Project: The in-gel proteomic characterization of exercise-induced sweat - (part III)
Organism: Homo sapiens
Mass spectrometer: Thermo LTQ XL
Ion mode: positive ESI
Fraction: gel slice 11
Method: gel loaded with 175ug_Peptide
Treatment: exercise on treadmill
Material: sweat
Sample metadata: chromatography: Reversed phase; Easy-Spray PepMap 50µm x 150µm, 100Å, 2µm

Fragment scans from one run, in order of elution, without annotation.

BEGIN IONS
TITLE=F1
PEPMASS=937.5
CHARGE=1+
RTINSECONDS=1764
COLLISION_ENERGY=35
922.3 13
920.5 72
919.2 100
918.2 31
916.2 12
915.0 14
907.4 18
906.4 9
900.8 24
893.4 15
889.3 9
850.0 9
822.7 27
801.3 14
756.3 10
738.3 11
720.4 10
703.6 11
694.5 26
595.3 18
573.1 12
343.3 13
END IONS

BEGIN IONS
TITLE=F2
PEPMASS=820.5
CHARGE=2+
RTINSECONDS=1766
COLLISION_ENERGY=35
1412.9 8
1188.9 7
1187.8 19
1089.7 7
1088.6 31
1001.6 6
901.7 10
900.6 28
803.8 6
802.7 32
801.7 38
801.0 6
789.8 7
784.0 17
777.5 6
760.6 9
756.3 12
707.1 100
706.0 16
698.4 9
689.2 10
490.4 6
END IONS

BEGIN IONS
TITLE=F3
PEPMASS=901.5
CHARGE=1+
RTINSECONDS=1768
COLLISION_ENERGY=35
885.7 6
884.5 16
883.5 100
882.5 45
871.2 7
870.4 7
865.7 5
864.7 12
861.2 6
857.6 6
856.7 9
855.7 7
852.3 10
848.4 6
840.6 5
839.6 6
838.6 10
786.8 12
772.6 20
764.8 6
652.3 7
361.2 6
END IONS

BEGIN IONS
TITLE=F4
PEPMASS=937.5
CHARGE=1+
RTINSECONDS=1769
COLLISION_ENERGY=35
922.4 19
920.4 85
919.5 100
918.8 98
917.9 17
913.4 27
909.8 16
907.2 40
906.1 17
904.4 15
898.6 27
895.9 16
893.5 20
891.1 16
882.8 23
822.9 38
791.4 19
763.7 16
720.3 16
702.2 32
694.4 47
595.4 26
END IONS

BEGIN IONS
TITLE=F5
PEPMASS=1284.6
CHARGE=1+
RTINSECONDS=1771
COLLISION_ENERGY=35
1267.7 52
1266.6 100
1265.9 53
1262.7 20
1254.7 12
1253.3 11
1249.8 33
1248.7 27
1240.6 21
1239.4 13
1236.4 24
1231.0 11
1219.7 15
1213.3 9
1206.8 10
1198.6 10
1170.6 17
1152.9 12
1149.2 9
646.1 8
630.4 9
612.3 10
END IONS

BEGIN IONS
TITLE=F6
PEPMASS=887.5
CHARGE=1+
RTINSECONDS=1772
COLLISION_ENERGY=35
878.0 6
872.3 9
870.8 6
869.6 100
868.9 30
868.1 13
866.9 8
863.7 6
860.6 6
855.2 11
852.4 6
851.0 18
843.5 23
842.4 12
840.7 10
834.1 7
827.4 6
825.5 7
793.6 7
772.9 18
758.6 28
754.6 6
END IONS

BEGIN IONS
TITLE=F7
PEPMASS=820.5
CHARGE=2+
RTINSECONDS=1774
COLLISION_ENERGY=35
1412.5 9
1188.5 12
1187.8 13
1089.7 8
1088.8 19
900.6 18
802.5 57
801.6 70
798.9 7
784.0 16
774.7 11
773.8 11
766.6 11
760.8 18
756.7 12
748.1 8
727.0 7
722.8 7
707.1 100
705.6 17
689.5 7
495.1 7
END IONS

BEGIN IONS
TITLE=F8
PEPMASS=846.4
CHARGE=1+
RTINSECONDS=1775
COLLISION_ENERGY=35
830.9 9
829.4 14
828.3 38
827.6 49
826.5 7
825.7 13
824.5 10
823.5 10
818.6 7
814.9 7
810.8 7
809.7 10
803.1 6
801.5 11
799.7 8
786.5 6
785.3 11
777.6 6
732.6 5
731.6 15
618.4 100
390.3 22
END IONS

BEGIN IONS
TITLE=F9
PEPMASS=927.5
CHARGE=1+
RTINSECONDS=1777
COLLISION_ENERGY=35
910.6 67
909.6 79
908.7 100
907.9 31
899.6 15
897.4 38
896.6 15
892.9 18
890.9 27
885.5 15
883.5 27
881.2 22
880.5 14
866.9 14
826.9 14
820.6 14
812.7 41
794.8 13
541.5 15
395.3 13
359.2 26
338.1 15
END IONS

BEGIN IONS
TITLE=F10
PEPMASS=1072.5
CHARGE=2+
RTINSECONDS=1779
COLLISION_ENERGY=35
1834.8 22
1817.7 19
1573.4 27
1498.8 24
1497.6 28
1384.8 53
1378.6 17
1270.7 22
1055.6 80
1054.7 100
1053.6 16
1045.1 27
1042.2 21
1036.3 27
1031.9 17
1028.2 17
978.7 21
970.4 16
881.4 19
766.5 34
554.4 34
310.2 22
END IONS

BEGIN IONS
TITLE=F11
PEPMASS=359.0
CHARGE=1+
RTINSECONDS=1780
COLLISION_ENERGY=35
358.9 7
342.1 10
341.0 100
340.4 25
331.0 8
330.0 6
327.0 4
324.1 4
323.2 5
317.7 5
315.1 5
314.5 4
301.0 4
286.8 4
274.2 3
270.0 8
268.9 6
264.9 4
253.1 5
212.1 6
175.1 5
147.0 4
END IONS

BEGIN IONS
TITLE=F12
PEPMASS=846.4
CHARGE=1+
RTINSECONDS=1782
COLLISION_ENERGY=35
831.2 8
829.3 17
828.6 24
827.8 91
826.8 20
825.6 9
823.5 12
810.8 8
809.8 26
806.3 8
802.5 10
801.6 8
800.6 7
799.7 11
767.3 9
732.9 7
731.7 31
724.2 7
719.6 7
709.7 13
618.5 100
390.3 24
END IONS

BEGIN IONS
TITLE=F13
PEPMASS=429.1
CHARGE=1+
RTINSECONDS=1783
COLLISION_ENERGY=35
428.8 9
412.1 19
411.1 72
410.5 50
409.1 6
401.3 6
400.0 4
398.9 3
392.9 16
387.8 6
386.0 4
385.1 6
375.0 4
369.8 6
358.9 10
358.0 6
357.0 3
341.0 100
334.9 10
329.2 4
327.1 4
313.0 4
END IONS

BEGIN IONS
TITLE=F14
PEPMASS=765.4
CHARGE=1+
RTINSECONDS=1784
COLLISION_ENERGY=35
755.5 11
748.3 40
747.4 100
746.7 83
744.8 14
742.7 19
735.4 22
733.9 16
730.6 19
729.9 19
729.0 38
721.1 12
718.9 20
705.5 11
701.7 13
700.6 10
693.0 13
670.7 15
650.7 32
629.0 10
573.3 12
358.7 12
END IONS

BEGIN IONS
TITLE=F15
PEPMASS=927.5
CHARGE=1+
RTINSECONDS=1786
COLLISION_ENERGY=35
910.6 95
909.9 93
908.8 100
908.1 44
903.3 24
897.4 60
895.1 17
893.7 39
892.5 35
891.3 18
890.6 26
889.1 19
883.7 21
881.8 27
874.5 25
873.1 20
867.1 15
813.8 22
812.8 52
569.2 25
359.3 23
293.2 26
END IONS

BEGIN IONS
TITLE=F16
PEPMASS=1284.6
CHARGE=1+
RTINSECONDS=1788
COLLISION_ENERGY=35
1267.7 44
1266.6 100
1265.4 12
1264.1 8
1254.6 14
1252.8 8
1249.7 19
1248.7 24
1240.7 8
1236.6 20
1206.6 6
1170.8 13
1170.0 7
1139.0 7
1109.3 6
1039.0 10
1017.9 5
981.6 12
948.4 10
801.5 5
648.4 6
630.6 6
END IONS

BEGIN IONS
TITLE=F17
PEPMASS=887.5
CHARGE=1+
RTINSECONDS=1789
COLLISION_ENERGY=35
870.5 17
869.6 100
868.9 60
859.4 7
857.6 16
856.7 8
855.8 7
854.6 7
851.5 22
850.6 12
848.0 7
846.5 8
843.7 8
842.9 10
840.8 11
827.5 11
824.9 9
774.0 7
773.0 19
772.3 9
758.5 26
751.0 18
END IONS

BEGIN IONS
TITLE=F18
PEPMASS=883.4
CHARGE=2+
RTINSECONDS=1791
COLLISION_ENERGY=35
1284.6 38
1227.6 15
1170.7 14
1113.7 19
1111.6 13
999.5 29
983.4 20
912.5 29
865.6 45
864.8 100
853.3 15
847.1 24
838.4 13
836.4 24
768.9 16
766.5 45
765.4 81
757.5 16
748.9 19
731.3 12
637.4 50
580.4 15
END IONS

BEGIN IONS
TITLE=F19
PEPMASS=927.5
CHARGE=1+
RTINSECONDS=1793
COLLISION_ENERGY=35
910.5 89
909.4 100
908.6 71
904.7 18
900.6 18
897.6 51
895.5 36
892.7 29
883.7 22
882.5 15
881.3 30
880.4 24
852.7 17
851.7 16
812.7 50
794.8 18
792.2 22
569.1 14
551.2 20
456.3 15
406.2 18
338.2 14
END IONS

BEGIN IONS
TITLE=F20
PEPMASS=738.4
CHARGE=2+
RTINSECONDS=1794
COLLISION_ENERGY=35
1228.8 12
1100.7 11
1086.8 12
959.5 11
958.5 13
830.5 15
729.0 17
721.2 37
720.4 100
719.6 85
717.5 11
716.1 13
714.9 10
701.9 19
695.8 12
694.3 15
693.2 30
691.9 19
623.8 36
601.9 14
588.5 18
489.2 19
END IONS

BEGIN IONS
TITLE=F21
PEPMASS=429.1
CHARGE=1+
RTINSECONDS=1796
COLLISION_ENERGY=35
411.9 16
411.0 93
410.1 44
408.5 4
401.1 7
392.9 15
387.9 6
385.0 10
384.0 5
382.9 4
374.8 6
369.4 4
368.6 6
358.6 13
355.3 4
343.0 4
341.2 100
340.6 12
334.8 13
327.2 4
315.0 4
313.2 4
END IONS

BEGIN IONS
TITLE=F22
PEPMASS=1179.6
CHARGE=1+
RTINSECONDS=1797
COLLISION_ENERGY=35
1162.9 16
1162.3 39
1161.6 100
1160.7 55
1159.5 20
1156.0 16
1152.9 19
1150.7 16
1149.7 76
1148.1 31
1144.4 41
1143.2 21
1138.1 28
1136.6 22
1135.6 33
1119.5 19
1114.9 16
887.5 54
869.6 39
781.3 23
758.4 29
490.4 16
END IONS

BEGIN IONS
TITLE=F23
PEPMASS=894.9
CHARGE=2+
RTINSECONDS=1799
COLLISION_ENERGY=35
885.5 68
879.7 33
877.2 94
876.4 100
875.7 42
874.5 13
873.5 14
870.2 17
864.7 26
862.7 16
859.4 12
858.7 29
855.1 17
854.0 25
850.7 16
849.6 17
848.8 37
834.8 13
821.7 12
816.5 13
780.7 28
779.8 14
END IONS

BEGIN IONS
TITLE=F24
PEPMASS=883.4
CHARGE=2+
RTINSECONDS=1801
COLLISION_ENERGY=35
1284.7 42
1170.7 26
1113.7 35
1111.6 24
1056.6 31
999.7 23
912.5 49
866.0 84
865.1 100
853.4 33
847.4 26
839.6 29
836.2 32
767.0 58
766.3 65
765.4 77
757.6 41
723.1 38
708.5 23
638.4 25
637.3 64
580.5 34
END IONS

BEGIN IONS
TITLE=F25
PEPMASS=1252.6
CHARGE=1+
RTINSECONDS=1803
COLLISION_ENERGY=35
1235.6 100
1234.9 100
1234.1 65
1233.2 28
1231.0 24
1225.4 48
1223.1 17
1222.4 56
1217.7 39
1209.9 17
1204.5 12
1200.4 13
1192.5 30
1187.2 15
1165.7 15
1162.6 22
1129.8 12
1078.9 15
1075.9 15
1043.9 16
934.6 13
580.3 15
END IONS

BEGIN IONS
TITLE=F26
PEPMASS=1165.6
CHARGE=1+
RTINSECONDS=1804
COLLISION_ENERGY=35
1148.6 58
1147.7 100
1146.8 39
1137.4 13
1135.5 58
1134.2 32
1132.7 17
1131.7 11
1130.1 20
1122.8 16
1121.5 35
1120.3 13
1117.9 21
1116.8 16
1103.7 16
1052.3 18
985.6 15
863.4 24
836.5 12
821.7 13
637.1 20
460.5 11
END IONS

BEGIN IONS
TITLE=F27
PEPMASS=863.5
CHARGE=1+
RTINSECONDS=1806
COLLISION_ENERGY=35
854.4 13
851.6 14
848.3 29
847.5 14
846.4 76
845.4 82
844.6 100
843.5 20
840.3 22
838.8 15
833.5 24
831.1 20
826.9 34
820.9 13
819.1 14
800.2 13
799.1 15
783.2 23
766.8 13
748.7 63
745.4 13
734.7 15
END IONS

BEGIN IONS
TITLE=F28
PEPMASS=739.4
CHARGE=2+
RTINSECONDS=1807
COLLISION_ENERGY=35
987.5 15
831.7 14
830.7 23
730.1 20
729.5 15
721.5 79
720.7 100
720.0 17
719.0 21
716.5 18
710.3 15
709.1 18
704.0 22
703.0 23
692.9 27
678.4 14
624.9 43
624.2 15
608.9 21
588.6 14
489.3 37
376.2 19
END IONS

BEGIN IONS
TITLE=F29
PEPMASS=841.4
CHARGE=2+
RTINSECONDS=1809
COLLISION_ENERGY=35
987.7 11
832.6 24
831.7 34
826.5 20
825.7 14
823.8 51
822.9 100
822.1 16
820.6 17
819.6 18
818.6 20
817.5 19
810.5 19
809.1 14
805.8 12
805.1 11
802.3 20
799.9 11
781.3 11
778.1 15
726.9 33
705.1 17
END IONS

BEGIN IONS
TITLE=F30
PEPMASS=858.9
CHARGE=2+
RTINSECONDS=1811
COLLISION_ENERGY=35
1475.8 24
1396.6 12
1196.6 18
1161.7 45
1033.6 51
1012.6 10
995.5 11
977.3 14
905.6 62
849.9 59
841.6 73
840.9 27
840.2 25
818.4 23
795.5 21
794.8 11
744.9 11
705.4 100
618.6 15
539.3 39
503.5 28
432.4 11
END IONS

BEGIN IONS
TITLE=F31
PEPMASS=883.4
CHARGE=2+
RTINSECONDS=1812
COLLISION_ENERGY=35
1284.6 12
1113.6 12
1056.5 13
913.6 11
912.5 14
867.9 20
866.2 56
865.3 100
859.5 16
857.2 16
854.3 11
853.2 14
851.1 11
847.1 14
767.1 13
766.3 24
765.5 32
757.5 18
723.0 16
708.2 13
638.3 13
637.4 32
END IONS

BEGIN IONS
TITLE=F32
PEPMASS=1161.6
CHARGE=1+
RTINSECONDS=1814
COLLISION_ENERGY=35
1144.6 100
1143.6 48
1126.6 3
1125.5 2
503.3 9
END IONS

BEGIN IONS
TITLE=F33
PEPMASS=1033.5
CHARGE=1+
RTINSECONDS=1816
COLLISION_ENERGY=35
1016.6 100
1015.7 70
1014.9 18
1003.7 2
1002.8 2
998.6 5
997.7 5
997.1 2
955.5 2
919.6 3
918.6 2
503.3 8
END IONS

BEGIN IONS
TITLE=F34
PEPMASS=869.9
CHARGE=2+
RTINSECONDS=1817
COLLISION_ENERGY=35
1436.6 20
1419.8 27
1418.9 13
1237.7 22
1236.6 49
1220.6 16
1219.6 50
1218.7 12
861.4 100
853.2 56
852.3 100
851.5 26
850.7 22
847.4 12
846.2 14
844.0 10
836.8 8
824.7 8
823.3 8
755.0 9
503.3 56
303.2 19
END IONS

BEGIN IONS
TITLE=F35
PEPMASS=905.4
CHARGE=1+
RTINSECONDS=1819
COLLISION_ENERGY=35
889.9 18
888.5 36
887.4 100
886.6 58
881.6 16
880.8 20
878.4 10
875.4 40
874.4 9
873.2 13
871.4 10
870.2 11
869.2 13
867.4 11
866.5 16
859.9 10
859.0 10
851.7 13
850.8 11
827.4 26
503.3 99
303.2 27
END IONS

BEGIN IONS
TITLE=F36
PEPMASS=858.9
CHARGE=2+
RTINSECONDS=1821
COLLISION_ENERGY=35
1475.8 28
1268.7 13
1196.7 16
1161.6 34
1033.6 41
1016.5 14
1012.4 12
994.6 11
977.4 28
905.5 53
850.1 40
841.6 71
840.6 43
818.5 17
812.6 11
795.4 28
705.4 100
667.5 12
618.5 30
539.4 40
503.3 34
303.2 19
END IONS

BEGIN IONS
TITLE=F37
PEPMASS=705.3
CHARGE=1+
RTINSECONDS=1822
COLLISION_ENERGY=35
697.2 3
695.7 4
688.4 13
687.4 32
686.7 29
684.8 4
683.2 8
676.7 4
675.3 6
674.3 4
669.7 3
668.9 10
667.3 3
666.6 3
660.8 3
645.9 3
611.1 5
591.1 8
590.5 8
568.8 6
503.4 100
303.2 30
END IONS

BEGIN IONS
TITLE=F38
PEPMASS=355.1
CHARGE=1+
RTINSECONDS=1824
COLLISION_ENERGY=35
354.8 3
339.0 3
338.0 7
337.0 31
336.4 11
327.1 5
325.0 4
318.9 3
312.0 2
311.0 5
309.1 2
285.0 9
284.3 3
281.3 2
267.0 100
237.1 2
END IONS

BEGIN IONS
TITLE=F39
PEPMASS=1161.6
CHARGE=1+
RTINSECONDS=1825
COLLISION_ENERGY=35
1144.6 100
1143.7 83
1142.4 9
1139.7 3
1136.8 3
1131.7 2
1126.5 3
1125.7 7
1124.7 3
1120.5 4
1107.4 3
1099.5 3
1090.9 2
1086.4 2
1049.0 2
1046.9 2
981.9 3
959.6 8
905.6 2
820.6 2
503.4 6
END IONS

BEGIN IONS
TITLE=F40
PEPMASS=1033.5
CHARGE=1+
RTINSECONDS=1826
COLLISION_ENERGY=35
1016.7 100
1015.7 62
1014.6 23
1013.0 2
1008.8 2
1004.4 3
1003.1 5
997.5 4
996.5 3
989.5 4
988.6 3
978.9 2
973.1 3
919.4 3
918.7 2
905.1 2
887.3 2
802.7 2
503.3 10
495.1 2
END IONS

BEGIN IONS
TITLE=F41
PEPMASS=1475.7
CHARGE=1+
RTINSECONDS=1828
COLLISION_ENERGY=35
1458.8 100
1457.6 91
1445.6 27
1440.7 12
1439.7 38
1428.9 13
1428.1 21
1423.4 15
1415.4 15
1379.7 9
1312.9 10
1280.2 10
1274.5 22
1242.9 14
1155.2 10
1067.3 10
1044.4 9
1026.5 18
1016.3 12
576.4 10
503.5 76
468.1 12
END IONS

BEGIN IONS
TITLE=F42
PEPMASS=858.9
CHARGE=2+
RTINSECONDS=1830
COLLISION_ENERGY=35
1161.7 33
1034.6 13
1033.6 38
1012.5 14
995.5 14
977.5 18
906.5 13
905.5 57
850.2 88
842.3 48
841.5 81
840.4 24
818.6 21
795.4 30
739.1 13
706.4 32
705.4 100
618.3 33
539.3 32
503.4 31
432.4 18
303.2 16
END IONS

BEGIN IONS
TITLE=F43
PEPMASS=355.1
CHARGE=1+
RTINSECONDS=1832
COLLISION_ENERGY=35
355.1 3
339.0 4
337.9 5
336.8 41
327.2 2
325.2 3
319.2 2
314.0 3
311.2 2
310.5 3
309.1 2
284.9 14
267.0 100
END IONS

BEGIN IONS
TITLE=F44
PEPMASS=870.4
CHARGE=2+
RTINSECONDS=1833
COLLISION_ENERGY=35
1420.7 10
1419.8 9
1236.5 26
1220.6 9
1219.6 20
862.1 36
861.3 64
854.7 12
853.5 18
852.7 100
851.9 56
851.0 14
848.2 12
838.1 9
834.7 10
833.9 11
824.0 9
822.1 10
755.7 10
504.3 13
503.3 31
303.2 10
END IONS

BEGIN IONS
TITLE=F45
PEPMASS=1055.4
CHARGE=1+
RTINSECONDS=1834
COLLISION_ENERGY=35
1038.6 100
1037.6 73
1036.9 33
1027.8 5
1020.8 6
1019.2 7
1016.7 10
1012.8 5
1011.7 6
1010.6 4
1008.9 7
1007.1 5
1003.5 5
992.6 8
991.8 4
990.4 10
978.0 4
940.2 4
926.7 5
812.6 19
812.0 6
338.3 22
END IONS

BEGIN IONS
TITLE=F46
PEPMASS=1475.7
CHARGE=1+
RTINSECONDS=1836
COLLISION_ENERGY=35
1458.9 45
1457.7 94
1445.7 26
1439.9 15
1424.9 16
1416.7 14
1371.7 12
1329.7 10
1274.7 18
1240.7 10
1197.7 16
1121.2 11
1085.7 16
1016.6 15
1010.6 12
970.7 20
736.4 10
675.3 11
653.1 12
640.5 10
606.4 12
503.4 100
END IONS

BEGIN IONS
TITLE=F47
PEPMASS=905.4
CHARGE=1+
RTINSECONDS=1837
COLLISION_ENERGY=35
890.4 37
889.6 43
888.5 49
887.7 92
887.0 69
886.4 79
881.2 29
880.3 36
876.3 23
875.4 44
869.5 28
868.7 32
866.7 39
865.7 17
860.0 40
858.5 18
847.7 18
841.7 18
827.7 19
790.9 26
503.4 100
303.2 38
END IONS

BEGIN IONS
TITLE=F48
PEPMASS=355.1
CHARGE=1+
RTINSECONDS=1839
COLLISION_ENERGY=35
354.9 3
338.9 4
338.0 5
336.9 45
335.1 2
327.1 4
326.2 5
325.2 4
313.7 3
311.1 3
308.5 2
285.1 9
284.5 5
269.0 3
267.0 100
261.0 3
END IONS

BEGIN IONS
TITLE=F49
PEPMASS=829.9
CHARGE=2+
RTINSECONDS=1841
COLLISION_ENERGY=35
1078.5 24
965.7 13
947.6 16
934.5 13
864.8 18
863.9 15
813.2 13
812.1 100
811.3 92
808.1 16
797.5 15
796.6 20
795.4 11
793.5 19
786.0 12
777.6 13
716.0 14
714.9 14
694.3 29
693.5 31
580.3 30
466.3 12
END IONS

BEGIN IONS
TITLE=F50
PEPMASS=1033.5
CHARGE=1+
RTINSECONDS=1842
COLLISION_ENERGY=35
1016.6 100
1015.6 67
1014.7 20
1011.6 4
1010.9 4
1005.4 3
1003.5 5
1000.1 3
997.5 17
994.6 6
990.9 5
989.3 4
979.2 6
973.6 9
961.4 4
955.9 4
919.7 7
918.8 8
918.0 4
878.9 4
818.7 3
503.5 6
END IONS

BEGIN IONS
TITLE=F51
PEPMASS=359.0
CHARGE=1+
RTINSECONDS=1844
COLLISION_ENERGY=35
358.7 10
343.0 3
342.1 11
341.0 100
340.4 33
338.9 8
331.1 4
330.2 3
329.2 3
327.0 5
323.0 6
317.2 3
315.0 7
314.1 5
296.5 3
274.0 6
271.1 4
270.0 7
269.0 4
265.0 4
253.1 5
245.1 4
END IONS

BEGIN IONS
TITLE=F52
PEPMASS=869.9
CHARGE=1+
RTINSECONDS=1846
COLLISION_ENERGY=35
861.3 65
860.2 13
854.6 9
853.7 17
852.7 100
851.7 89
850.9 35
849.1 13
844.9 9
844.0 9
841.3 14
839.4 52
833.9 13
833.2 11
825.6 14
823.8 22
821.0 15
812.5 10
781.9 9
755.9 29
754.8 25
503.3 39
END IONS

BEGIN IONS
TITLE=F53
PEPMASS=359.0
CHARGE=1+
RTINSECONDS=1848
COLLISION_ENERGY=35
358.8 7
342.9 2
342.0 7
340.9 100
338.8 5
331.1 3
330.2 4
327.1 3
323.0 4
317.8 3
314.7 8
278.8 2
274.1 3
271.1 3
270.0 3
269.1 3
268.2 2
265.1 2
253.1 3
245.2 3
244.4 2
197.4 2
END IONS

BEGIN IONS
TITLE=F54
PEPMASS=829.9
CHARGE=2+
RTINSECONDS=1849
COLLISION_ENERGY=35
1252.6 13
1166.8 11
1078.5 18
947.4 7
864.6 10
820.3 11
813.6 10
812.4 27
811.3 100
805.8 8
799.3 9
797.2 12
794.8 9
793.3 22
770.3 9
755.6 7
715.9 8
715.0 17
694.2 11
693.5 19
581.4 8
580.4 18
END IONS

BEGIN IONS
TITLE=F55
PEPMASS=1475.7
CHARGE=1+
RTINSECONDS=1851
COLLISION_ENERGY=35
1458.8 99
1457.7 100
1452.6 34
1447.6 24
1445.6 15
1440.5 14
1427.9 10
1423.9 11
1422.9 10
1365.0 11
1356.2 15
1354.9 10
1335.9 12
1292.3 31
1195.5 12
1092.3 12
998.8 10
994.1 18
973.5 11
919.4 13
769.0 13
503.5 22
END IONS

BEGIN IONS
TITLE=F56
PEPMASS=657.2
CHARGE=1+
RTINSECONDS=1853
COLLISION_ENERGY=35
647.5 11
646.5 9
639.8 20
639.0 100
638.3 16
637.0 9
621.9 7
621.0 16
620.1 9
618.9 11
613.0 17
612.0 9
610.9 11
602.8 8
598.0 11
563.9 7
562.9 15
542.9 37
521.1 10
366.2 20
274.2 11
204.2 10
END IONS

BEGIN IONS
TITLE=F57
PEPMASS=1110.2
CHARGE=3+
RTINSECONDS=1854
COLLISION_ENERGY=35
1518.6 21
1437.3 22
1352.2 9
1335.8 100
1255.3 24
1254.7 42
1173.6 10
1092.5 43
1091.4 50
1083.7 7
1079.5 12
1078.5 16
1073.6 8
1068.0 7
1055.5 8
1049.3 8
1013.0 11
1003.2 8
995.9 10
951.5 9
946.8 9
540.8 12
END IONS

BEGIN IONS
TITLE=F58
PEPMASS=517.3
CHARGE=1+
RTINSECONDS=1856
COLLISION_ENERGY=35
500.3 31
499.2 100
498.5 22
497.3 4
487.2 4
483.3 3
482.3 8
481.1 15
475.9 4
474.2 4
473.3 17
472.6 7
457.2 5
455.2 4
438.2 5
424.1 3
422.9 11
402.8 8
343.3 4
325.4 3
286.1 9
158.1 3
END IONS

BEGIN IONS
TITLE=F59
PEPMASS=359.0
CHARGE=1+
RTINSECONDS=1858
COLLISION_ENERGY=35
359.0 10
342.0 12
341.0 100
340.3 32
339.1 9
331.2 5
330.1 3
326.9 6
323.9 4
322.7 5
317.9 3
315.1 4
313.3 6
287.0 4
274.2 3
270.1 5
269.0 7
265.1 5
253.2 8
245.1 3
223.0 4
212.2 3
END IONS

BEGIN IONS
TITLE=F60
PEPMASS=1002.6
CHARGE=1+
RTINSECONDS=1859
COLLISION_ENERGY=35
985.4 6
984.4 48
983.2 7
966.6 11
913.5 100
896.5 9
895.5 71
887.4 5
878.6 6
877.5 37
814.4 24
800.4 44
796.3 29
783.4 5
782.4 35
778.4 6
764.4 23
729.6 9
711.5 5
701.5 6
683.3 7
602.4 8
END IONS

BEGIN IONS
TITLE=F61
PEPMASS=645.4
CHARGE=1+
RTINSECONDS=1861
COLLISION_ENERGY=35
630.3 4
628.4 51
627.2 100
626.2 8
624.9 9
614.9 5
611.7 3
610.8 3
610.0 5
609.0 13
606.7 3
601.2 9
598.8 8
585.7 5
584.9 4
582.1 3
552.1 5
550.8 6
549.0 4
531.1 18
509.1 4
471.3 4
END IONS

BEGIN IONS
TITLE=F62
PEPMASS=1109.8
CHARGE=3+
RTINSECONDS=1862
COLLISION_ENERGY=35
1518.0 16
1400.7 22
1335.5 72
1254.9 36
1092.5 51
1091.4 100
1081.0 72
1079.8 25
1079.0 45
1072.1 22
1071.3 16
1065.5 27
1027.2 19
993.3 41
956.2 32
935.0 38
931.6 22
923.2 43
869.5 34
862.7 17
814.8 19
651.1 23
END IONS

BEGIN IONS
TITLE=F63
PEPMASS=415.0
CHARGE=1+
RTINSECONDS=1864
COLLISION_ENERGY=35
414.9 10
398.2 8
397.0 100
396.2 37
394.9 7
387.1 6
386.1 7
380.0 4
379.1 9
378.3 4
373.7 5
371.1 8
370.4 8
369.2 8
357.0 4
344.9 7
344.1 5
328.9 5
326.9 91
326.3 8
321.0 10
301.1 5
END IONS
